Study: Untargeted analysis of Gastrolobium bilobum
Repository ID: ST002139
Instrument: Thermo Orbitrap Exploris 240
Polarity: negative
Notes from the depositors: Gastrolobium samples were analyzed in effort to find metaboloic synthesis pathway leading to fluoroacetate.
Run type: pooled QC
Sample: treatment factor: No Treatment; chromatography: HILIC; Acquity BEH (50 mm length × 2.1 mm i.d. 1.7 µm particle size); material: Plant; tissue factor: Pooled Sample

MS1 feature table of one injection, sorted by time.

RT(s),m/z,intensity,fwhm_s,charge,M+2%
95,98.9719,1.1e5,5,-,-
95,146.9387,8.5e4,7,-,-
95,250.9816,7.3e4,3,-,-
95,185.9474,6.3e4,3,-,-
95,174.9561,5.3e4,3,-,-
95,316.8749,3.0e4,2,-,-
96,300.0936,4.9e5,1,-,-
96,172.8303,4.8e5,6,-,-
96,229.9372,3.3e5,12,-,-
96,496.1307,2.5e5,1,-,-
96,215.9731,2.1e5,9,-,-
96,479.1409,1.6e5,1,-,-
96,351.0910,1.3e5,1,-,-
96,102.9568,1.3e5,6,-,-
96,188.9418,9.6e4,8,-,-
96,119.0349,7.1e4,3,-,-
96,104.9539,6.3e4,3,-,-
96,143.9521,4.8e4,3,-,-
96,245.9842,4.6e4,5,-,-
96,332.0209,3.4e4,2,-,-
96,187.8610,2.6e5,2,-,-
96,233.9295,2.1e5,9,-,-
96,189.8580,2.0e5,1,-,-
96,255.9268,1.3e5,2,-,-
96,493.1564,1.2e5,1,-,-
96,248.9218,2.3e5,4,-,-
96,317.8300,2.1e5,1,-,-
96,283.0613,1.8e5,1,-,-
96,234.8322,5.4e4,2,-,-
96,483.1276,3.8e5,2,1,31
96,119.9470,9.6e4,4,-,-
97,182.8713,4.8e5,1,-,-
97,177.9129,4.8e5,1,-,-
97,184.8684,3.2e5,1,-,-
97,236.0509,3.0e5,2,-,-
97,215.8687,3.0e5,1,-,-
97,212.0566,2.8e5,1,-,-
97,144.0301,2.6e5,1,-,-
97,199.7929,2.5e5,2,-,-
97,163.8469,2.3e5,2,-,-
97,203.9368,2.2e5,2,-,-
97,222.9031,2.1e5,2,-,-
97,161.8498,2.1e5,1,-,-
97,203.8442,2.1e5,1,-,-
97,217.8655,1.4e5,1,-,-
97,180.0667,1.4e5,1,-,-
97,125.8733,1.4e5,2,-,-
97,94.9250,4.8e5,2,-,-
97,173.8427,4.8e5,1,-,-
97,127.0262,4.5e5,1,-,-
97,175.8397,3.8e5,2,-,-
97,301.8630,2.6e5,3,-,-
97,170.8481,2.3e5,2,-,-
97,211.8740,2.3e5,2,-,-
97,202.8024,1.9e5,2,-,-
97,178.8340,1.7e5,2,-,-
97,331.0798,1.6e5,2,-,-
97,177.8368,1.6e5,2,-,-
97,213.8716,1.2e5,3,-,-
97,143.0713,1.1e5,2,-,-
97,96.9221,1.0e5,1,-,-
97,151.8741,5.0e5,2,-,-
97,233.1030,4.8e5,1,-,-
97,288.1354,4.6e5,1,-,-
97,70.9461,4.5e5,2,-,-
97,324.1118,4.2e5,1,-,-
97,365.0642,3.9e5,1,-,-
97,72.9431,2.8e5,2,-,-
97,397.1140,2.1e5,1,-,-
97,132.9002,1.9e5,2,-,-
97,168.8322,1.4e5,1,-,-
97,162.8348,9.8e4,2,-,-
97,189.0406,8.5e4,2,-,-
97,135.8947,4.1e5,2,-,-
97,96.9696,3.7e5,2,-,-
97,142.9729,3.4e5,1,-,-
97,209.9341,3.4e5,1,-,-
97,191.0562,3.3e5,3,-,-
97,285.8142,2.5e5,2,-,-
97,211.9307,2.0e5,1,-,-
97,140.9759,1.7e5,1,-,-
97,87.9726,1.4e5,1,-,-
97,232.8008,1.2e5,1,-,-
97,236.7992,1.1e5,1,-,-
98,236.9294,2.8e5,1,-,-
98,137.8918,1.7e5,2,-,-
98,230.8012,1.2e5,2,-,-
98,238.9260,1.1e5,1,-,-
98,202.9289,3.0e5,1,-,-
98,180.8596,2.7e5,2,-,-
98,177.8599,2.0e5,1,-,-
98,191.8164,1.8e5,1,-,-
98,283.8171,1.6e5,2,-,-
98,132.9463,1.4e5,2,-,-
98,216.0878,1.3e5,2,-,-
98,236.0565,3.1e5,1,-,-
98,136.8630,2.9e5,2,-,-
98,182.8568,1.2e5,1,-,-
99,120.9278,2.5e5,1,-,-
99,286.8536,2.7e5,1,-,-
99,431.1198,7.8e4,1,-,-
99,384.8402,4.2e4,1,-,-
100,548.7662,4.0e5,2,-,-
100,632.7276,1.6e5,2,-,-
100,716.6891,8.7e4,2,1,61
100,801.6505,7.4e4,1,1,-
100,759.6690,6.4e4,1,1,-
100,300.8784,4.6e4,1,-,-
100,550.7648,1.7e5,2,-,-
100,634.7262,8.4e4,2,-,-
100,800.6504,7.2e4,1,-,-
100,843.6294,7.0e4,1,1,-
100,552.7638,3.4e4,1,-,-
100,885.6104,5.4e4,1,-,-
100,842.6303,3.8e4,1,-,-
100,884.6106,3.6e4,1,-,-
100,287.0440,2.1e5,1,-,-
100,371.0054,6.7e4,1,-,-
100,91.0242,3.4e4,2,-,-
101,538.7377,6.6e4,2,-,-
101,454.7763,9.4e4,2,-,-
101,467.1670,9.2e4,1,1,-
101,150.0421,2.6e5,1,1,-
101,370.8149,1.8e5,1,-,-
101,288.8508,1.1e5,2,-,-
101,456.7742,6.9e4,2,-,-
101,362.7834,5.5e4,1,-,-
101,374.8105,3.4e4,1,-,-
101,141.0669,2.4e5,1,-,-
101,286.8536,2.0e5,3,-,-
101,134.0473,8.8e4,6,-,-
101,248.0330,5.3e4,1,-,-
101,360.7860,4.8e4,3,-,-
101,444.7471,3.9e4,1,-,-
101,341.0898,3.6e4,1,-,-
101,110.8990,3.5e4,4,-,-
101,429.1766,3.5e4,1,-,-
101,483.2082,3.4e4,1,-,-
101,89.0244,4.7e5,1,-,-
101,93.0079,4.2e5,5,-,-
101,120.0316,2.2e5,1,-,-
101,93.0206,1.4e5,1,-,-
101,164.0717,1.0e5,1,-,-
101,563.1020,6.8e4,1,-,-
101,276.8247,6.0e4,2,-,-
101,229.1556,5.2e4,1,-,-
101,371.1194,4.9e4,1,-,-
101,278.8218,4.8e4,1,-,-
101,91.0116,4.2e4,3,-,-
101,182.0320,4.0e4,1,-,-
102,144.9235,4.1e5,6,-,-
102,242.0783,3.2e5,1,-,-
102,288.0838,2.9e5,1,-,-
102,469.1119,1.8e5,1,-,-
102,195.0510,1.3e5,5,-,-
102,278.0550,7.7e4,1,-,-
102,271.1062,7.3e4,1,-,-
102,547.1278,6.4e4,1,-,-
102,53.2383,6.3e4,1,-,-
102,471.1091,5.7e4,1,-,-
102,319.1147,5.7e4,1,-,-
102,174.0772,5.6e4,3,-,-
102,300.0491,5.2e4,1,-,-
102,532.7922,4.5e4,1,-,-
102,371.0983,4.3e4,1,-,-
102,283.1035,4.0e4,1,-,-
102,112.0153,2.9e4,2,-,-
102,100.9336,4.4e5,7,-,-
102,218.0306,2.0e5,3,-,-
102,156.0666,1.8e5,1,-,-
102,327.1297,1.8e5,1,1,-
102,165.0225,8.8e4,4,-,-
102,227.0549,7.5e4,2,-,-
102,254.0669,6.4e4,1,-,-
102,317.1009,5.3e4,1,-,-
102,145.9236,5.0e4,7,-,-
102,184.0615,3.5e4,2,-,-
102,166.0510,3.3e4,2,-,-
102,158.0459,8.0e4,3,-,-
102,162.8391,6.6e4,2,-,-
102,338.0050,5.5e4,2,-,-
102,175.0612,5.1e4,3,-,-
102,315.0511,3.4e4,2,-,-
102,90.9998,3.4e5,3,-,-
102,143.0462,2.9e5,2,1,-
102,118.9925,2.0e5,2,-,-
102,265.0541,1.6e5,2,-,-
102,367.1357,7.3e4,2,-,-
102,100.0041,6.1e4,2,-,-
102,285.1191,5.5e4,2,-,-
102,160.8421,5.1e4,2,-,-
102,241.0930,4.3e4,2,-,-
102,108.9020,4.2e4,4,-,-
102,134.8947,3.6e4,2,-,-
103,279.0834,3.8e5,2,1,-
103,462.1648,2.2e5,1,-,-
103,446.1911,2.0e5,1,-,-
103,296.0736,1.9e5,2,1,-
103,347.0708,1.5e5,2,1,-
103,75.0087,1.3e5,16,-,-
